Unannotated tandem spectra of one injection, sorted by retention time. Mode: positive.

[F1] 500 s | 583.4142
147.090; I=100
159.091; I=94
84.994; I=90
133.075; I=89
107.057; I=89
157.077; I=87
145.077; I=85
171.094; I=78
209.113; I=78
119.057; I=70

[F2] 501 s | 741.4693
184.053; I=100
741.458; I=81
491.258; I=21
465.224; I=20
555.496; I=10
185.056; I=7
492.263; I=6
447.213; I=5
556.502; I=5
723.464; I=5

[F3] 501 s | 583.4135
157.077; I=100
209.114; I=74
133.075; I=74
223.131; I=71
145.075; I=65
197.114; I=63
119.058; I=63
195.095; I=60
235.131; I=58
173.109; I=58

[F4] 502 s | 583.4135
157.076; I=100
269.162; I=96
119.057; I=94
159.093; I=88
145.075; I=87
183.096; I=79
84.995; I=76
171.094; I=74
135.091; I=69
173.111; I=68

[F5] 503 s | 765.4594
765.460; I=100
763.501; I=36
515.258; I=15
491.259; I=12
516.265; I=5
762.495; I=5
184.053; I=4
497.313; I=4
703.460; I=4
207.979; I=3

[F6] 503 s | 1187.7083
1187.710; I=100
857.488; I=63
858.487; I=42
859.493; I=15
625.427; I=7
1185.710; I=7
623.405; I=6
860.492; I=5
528.311; I=4
687.432; I=4

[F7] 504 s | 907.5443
907.545; I=100
655.333; I=7
656.332; I=3
745.490; I=2
184.052; I=2
904.606; I=2
741.458; I=2
851.555; I=2
905.604; I=2
631.334; I=2

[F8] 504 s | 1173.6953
1173.690; I=100
857.484; I=19
858.488; I=12
859.497; I=5
1171.675; I=3
1171.735; I=2
1170.723; I=1
1170.675; I=1
295.101; I=1
741.458; I=1

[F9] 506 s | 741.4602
184.052; I=100
741.458; I=64
489.243; I=12
493.277; I=10
739.515; I=4
739.565; I=4
738.554; I=4
490.247; I=3
185.056; I=3
494.278; I=3

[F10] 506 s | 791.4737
791.474; I=100
489.243; I=21
543.291; I=7
184.053; I=6
490.246; I=6
789.519; I=5
544.295; I=4
788.558; I=4
367.305; I=3
788.522; I=3

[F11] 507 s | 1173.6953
1173.695; I=100
1171.702; I=15
857.485; I=12
858.509; I=11
858.474; I=10
1170.697; I=8
184.056; I=7
859.506; I=6
297.171; I=5
647.342; I=4

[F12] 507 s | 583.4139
157.076; I=100
145.076; I=95
183.095; I=83
119.056; I=77
173.111; I=71
209.114; I=70
171.094; I=70
195.096; I=66
199.128; I=60
197.113; I=60

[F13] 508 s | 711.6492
367.310; I=100
368.314; I=25
381.198; I=5
651.401; I=5
709.461; I=4
353.201; I=3
369.317; I=3
652.413; I=2

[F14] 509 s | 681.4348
681.434; I=100
369.196; I=20
429.219; I=11
621.411; I=5
370.200; I=5
387.207; I=3
430.224; I=3
622.416; I=3
329.203; I=2
353.200; I=2

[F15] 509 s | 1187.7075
1187.707; I=100
857.486; I=74
858.491; I=40
859.486; I=12
907.545; I=4
1185.714; I=3
908.548; I=3
860.493; I=3
528.299; I=2
527.292; I=2

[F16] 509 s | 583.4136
145.076; I=100
157.076; I=86
209.114; I=85
119.057; I=78
133.074; I=72
183.096; I=70
173.111; I=70
197.113; I=67
221.116; I=63
171.095; I=60

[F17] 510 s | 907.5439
907.544; I=100
659.362; I=7
651.297; I=3
660.364; I=2
313.263; I=1
745.486; I=1
652.301; I=1
661.366; I=1
314.272; I=1
905.586; I=1

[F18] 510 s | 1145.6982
1145.698; I=100
815.479; I=5
907.545; I=4
816.479; I=4
1143.680; I=3
908.552; I=3
1142.688; I=2
681.425; I=2
487.253; I=2
743.472; I=2

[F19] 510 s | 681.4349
681.434; I=100
369.194; I=24
429.220; I=11
353.199; I=9
621.412; I=7
370.198; I=4
387.206; I=3
622.413; I=3
399.211; I=2
430.216; I=2

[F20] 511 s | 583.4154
157.077; I=100
145.076; I=92
171.094; I=79
159.093; I=75
183.095; I=72
185.111; I=69
121.073; I=61
173.110; I=59
119.056; I=57
199.128; I=55

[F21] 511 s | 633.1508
633.150; I=100
357.060; I=2
487.468; I=1
631.453; I=1
505.478; I=1
356.060; I=1
262.239; I=1
223.047; I=1
301.053; I=1
355.057; I=1

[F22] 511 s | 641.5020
516.475; I=100
498.464; I=69
260.223; I=37
517.479; I=35
499.467; I=26
334.301; I=20
518.487; I=18
500.479; I=15
638.146; I=10
355.178; I=10

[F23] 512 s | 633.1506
633.150; I=100
357.061; I=2
355.061; I=1
356.063; I=1
223.047; I=1
301.048; I=1
284.998; I=1
224.048; I=1
487.461; I=1
286.996; I=1

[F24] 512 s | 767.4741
767.473; I=100
491.258; I=14
517.275; I=11
492.261; I=5
518.279; I=3
333.232; I=3
161.110; I=2
765.510; I=1
173.111; I=1
147.092; I=1

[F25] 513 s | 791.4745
791.474; I=100
515.259; I=16
517.274; I=14
518.278; I=5
516.261; I=4
789.517; I=2
243.068; I=1
184.052; I=1
788.572; I=1
519.280; I=1

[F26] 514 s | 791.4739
791.475; I=100
515.258; I=18
517.274; I=17
518.279; I=5
516.260; I=5
789.516; I=5
184.052; I=4
243.068; I=4
788.576; I=2
735.498; I=2

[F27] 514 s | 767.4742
767.476; I=100
517.273; I=16
491.259; I=14
184.054; I=8
518.283; I=6
492.261; I=5
765.466; I=5
764.568; I=5
333.236; I=5
765.586; I=4

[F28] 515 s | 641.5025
516.475; I=100
498.465; I=79
517.478; I=35
518.487; I=32
260.222; I=31
334.299; I=27
499.467; I=27
500.478; I=23
502.496; I=14
262.240; I=12

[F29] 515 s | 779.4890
779.488; I=100
449.262; I=68
353.199; I=26
450.265; I=19
184.053; I=7
354.206; I=5
451.272; I=5
776.601; I=3
775.591; I=3
777.482; I=2

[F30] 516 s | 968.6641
968.665; I=100
544.361; I=63
562.374; I=21
545.365; I=21
314.089; I=11
104.076; I=7
625.422; I=6
563.378; I=6
546.363; I=3
965.587; I=3

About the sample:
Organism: Sarcophyton glaucum
Acquired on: maXis
Method: C18 reverse phase, ESI positive, maXis
Extract: dichloromethane-methanol (1:1)
Material: soft coral tissue, dried
Latitude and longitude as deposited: 7.27 N, 134.53 E
Genotype: clade F
Dataset: Sarcophyton coral samples from Palau
